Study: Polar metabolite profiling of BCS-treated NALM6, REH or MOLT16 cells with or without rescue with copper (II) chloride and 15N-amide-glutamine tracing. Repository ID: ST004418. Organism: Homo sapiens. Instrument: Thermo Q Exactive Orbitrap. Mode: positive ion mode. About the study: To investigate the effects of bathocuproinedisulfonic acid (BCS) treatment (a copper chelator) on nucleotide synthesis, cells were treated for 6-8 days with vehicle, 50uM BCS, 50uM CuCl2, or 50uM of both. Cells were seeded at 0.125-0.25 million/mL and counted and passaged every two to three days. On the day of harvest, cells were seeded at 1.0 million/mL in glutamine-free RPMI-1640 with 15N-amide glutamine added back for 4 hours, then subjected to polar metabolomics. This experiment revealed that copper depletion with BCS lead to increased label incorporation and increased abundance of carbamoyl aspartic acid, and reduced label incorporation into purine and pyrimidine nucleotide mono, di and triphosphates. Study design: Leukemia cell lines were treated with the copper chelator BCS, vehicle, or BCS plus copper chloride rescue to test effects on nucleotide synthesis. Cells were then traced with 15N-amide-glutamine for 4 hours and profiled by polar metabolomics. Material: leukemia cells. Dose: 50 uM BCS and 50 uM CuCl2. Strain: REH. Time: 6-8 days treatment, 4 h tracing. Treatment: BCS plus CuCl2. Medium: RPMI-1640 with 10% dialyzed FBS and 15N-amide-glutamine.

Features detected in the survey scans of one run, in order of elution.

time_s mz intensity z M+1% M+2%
181 355.062 1.5e5 - - -
181 100.076 1.3e5 - - -
181 112.039 1.2e5 - - -
181 189.114 1.2e5 - - -
181 213.059 1.2e5 - - -
181 128.107 1.1e5 - - -
181 90.055 1.1e5 - - -
181 201.099 9.5e4 - - -
183 124.082 3.5e5 - - -
183 124.051 3.2e5 - - -
183 170.118 1.8e5 - - -
183 207.124 1.8e5 - - -
183 327.117 1.5e5 - - -
183 223.119 1.4e5 - - -
183 198.088 1.3e5 - - -
183 210.087 1.3e5 - - -
183 100.051 1.1e5 - - -
183 157.097 1.1e5 - - -
183 199.083 1.0e5 - - -
183 420.317 1.0e5 - - -
183 157.109 9.7e4 - - -
183 176.082 9.4e4 - - -
183 157.072 9.4e4 - - -
183 224.103 9.4e4 - - -
183 248.114 9.3e4 - - -
184 222.135 1.2e5 - - -
184 133.061 1.1e5 - - -
184 72.044 1.0e5 - - -
184 238.130 9.9e4 - - -
184 141.103 9.8e4 - - -
186 132.066 3.2e5 - - -
186 314.105 2.3e5 - - -
186 130.086 2.3e5 - - -
186 184.084 1.3e5 - - -
186 142.123 1.1e5 - - -
186 168.012 1.1e5 - - -
187 172.108 1.3e5 - - -
187 102.091 1.0e5 - - -
189 125.084 8.5e5 - - -
189 100.063 5.9e5 - - -
189 99.079 5.3e5 - - -
189 139.074 5.3e5 - - -
189 82.053 2.1e5 - - -
190 128.118 9.3e5 - - -
190 340.112 3.4e5 - - -
190 113.107 2.8e5 - - -
190 140.118 2.7e5 - - -
190 194.140 2.3e5 - - -
190 547.060 2.2e5 - - -
190 114.103 2.1e5 - - -
190 155.129 2.1e5 - - -
190 180.125 1.7e5 - - -
190 169.145 1.5e5 - - -
190 146.093 1.5e5 - - -
190 171.124 1.4e5 - - -
190 216.087 1.3e5 - - -
190 179.129 1.3e5 - - -
190 127.106 1.3e5 - - -
190 234.077 1.1e5 - - -
190 414.005 1.0e5 - - -
192 266.113 1.5e5 - - -
192 187.072 8.5e4 - - -
192 150.027 8.4e4 - - -
193 86.084 1.7e5 - - -
195 99.092 2.9e5 - - -
195 247.173 2.4e5 - - -
195 136.063 1.7e5 - - -
195 140.071 1.1e5 - - -
195 102.128 9.0e4 - - -
196 445.108 4.8e5 - - -
196 139.087 4.5e5 - - -
196 124.083 3.2e5 - - -
196 303.070 1.5e5 - - -
196 483.908 1.1e5 - - -
196 281.139 8.1e4 - - -
198 156.066 3.3e5 - - -
198 498.880 2.9e5 - - -
198 329.097 1.9e5 - - -
198 253.081 9.2e4 - - -
199 123.100 1.1e5 - - -
201 482.905 5.9e5 - - -
201 505.981 1.3e5 - - -
201 193.078 1.3e5 - - -
201 311.086 1.2e5 - - -
202 207.074 4.7e5 - - -
202 243.112 1.8e5 - - -
202 312.114 1.2e5 - - -
202 358.367 8.4e4 - - -
204 474.009 5.9e5 - - -
204 142.050 4.0e5 - - -
204 912.845 1.5e5 - - -
204 163.112 1.1e5 - - -
204 211.089 9.5e4 - - -
205 373.123 6.7e5 1 16 -
205 214.071 3.0e5 - - -
205 186.089 2.3e5 - - -
205 185.086 2.2e5 - - -
205 461.358 2.2e5 - - -
205 124.040 1.8e5 - - -
205 128.071 1.5e5 - - -
205 244.081 1.4e5 - - -
205 352.320 1.2e5 - - -
205 218.066 1.1e5 - - -
205 138.092 1.1e5 - - -
205 289.065 1.0e5 - - -
205 145.986 9.8e4 - - -
205 472.915 9.6e4 - - -
207 152.082 8.2e5 - - -
207 170.093 7.2e5 - - -
207 193.109 6.5e5 - - -
207 123.067 5.9e5 - - -
207 168.113 5.8e5 - - -
207 194.104 5.7e5 - - -
207 159.077 5.2e5 - - -
207 195.088 5.1e5 - - -
207 220.119 5.0e5 - - -
207 209.104 5.0e5 - - -
207 131.082 4.9e5 - - -
207 206.104 4.8e5 - - -
207 182.093 4.5e5 - - -
207 164.082 4.4e5 - - -
207 134.072 4.2e5 - - -
207 191.093 4.1e5 - - -
207 213.098 4.0e5 - - -
207 208.119 3.9e5 - - -
207 175.098 3.8e5 - - -
207 222.098 3.7e5 - - -
207 185.103 3.7e5 - - -
207 232.119 3.6e5 - - -
207 218.103 3.4e5 - - -
207 184.108 3.4e5 - - -
207 126.055 3.2e5 - - -
207 183.124 3.2e5 - - -
207 150.066 3.2e5 - - -
207 152.071 3.2e5 - - -
207 167.155 3.1e5 - - -
207 177.077 3.1e5 - - -
207 188.093 3.1e5 - - -
207 148.087 2.9e5 - - -
207 135.067 2.9e5 - - -
207 154.061 2.8e5 - - -
207 145.097 2.8e5 - - -
207 165.066 2.8e5 - - -
207 200.103 2.8e5 - - -
207 234.134 2.5e5 - - -
207 181.072 2.4e5 - - -
207 182.104 2.4e5 - - -
207 127.050 2.3e5 - - -
207 139.123 2.0e5 - - -
207 194.093 1.9e5 - - -
207 187.097 1.9e5 - - -
207 174.088 1.8e5 - - -
207 169.061 1.8e5 - - -
207 173.092 1.8e5 - - -
207 123.075 1.6e5 - - -
207 382.069 1.5e5 - - -
207 257.113 1.4e5 - - -
207 187.072 1.3e5 - - -
207 284.123 1.3e5 - - -
207 260.076 1.2e5 - - -
207 147.077 1.2e5 - - -
207 269.113 1.1e5 - - -
207 433.330 1.1e5 - - -
208 100.039 1.7e5 - - -
208 206.066 1.7e5 - - -
208 907.888 1.7e5 - - -
208 476.005 9.6e4 - - -
209 121.040 7.2e5 - - -
209 910.847 4.3e5 1 47 -
209 905.891 3.5e5 - - -
209 594.042 1.6e5 - - -
209 297.107 1.4e5 - - -
209 289.074 1.4e5 - - -
209 475.012 1.2e5 - - -
209 484.901 1.1e5 - - -
209 327.007 1.1e5 - - -
209 900.857 9.9e4 - - -
209 338.341 9.4e4 - - -
209 194.045 8.4e4 - - -
211 667.009 3.2e5 - - -
211 467.909 3.0e5 - - -
211 894.847 2.4e5 1 43 52
211 316.065 2.4e5 - - -
211 150.055 2.0e5 - - -
211 532.016 1.5e5 - - -
211 459.993 1.5e5 - - -
211 114.068 1.5e5 - - -
211 309.226 1.3e5 - - -
211 327.117 1.3e5 - - -
211 323.103 1.3e5 - - -
211 270.096 1.2e5 - - -
211 97.102 8.1e4 - - -
212 131.034 7.4e5 - - -
212 235.007 2.9e5 - - -
212 227.103 1.5e5 - - -
212 182.066 1.2e5 - - -
212 314.105 9.6e4 - - -
212 522.028 8.9e4 - - -
212 172.142 7.9e4 - - -
214 269.046 3.1e5 - - -
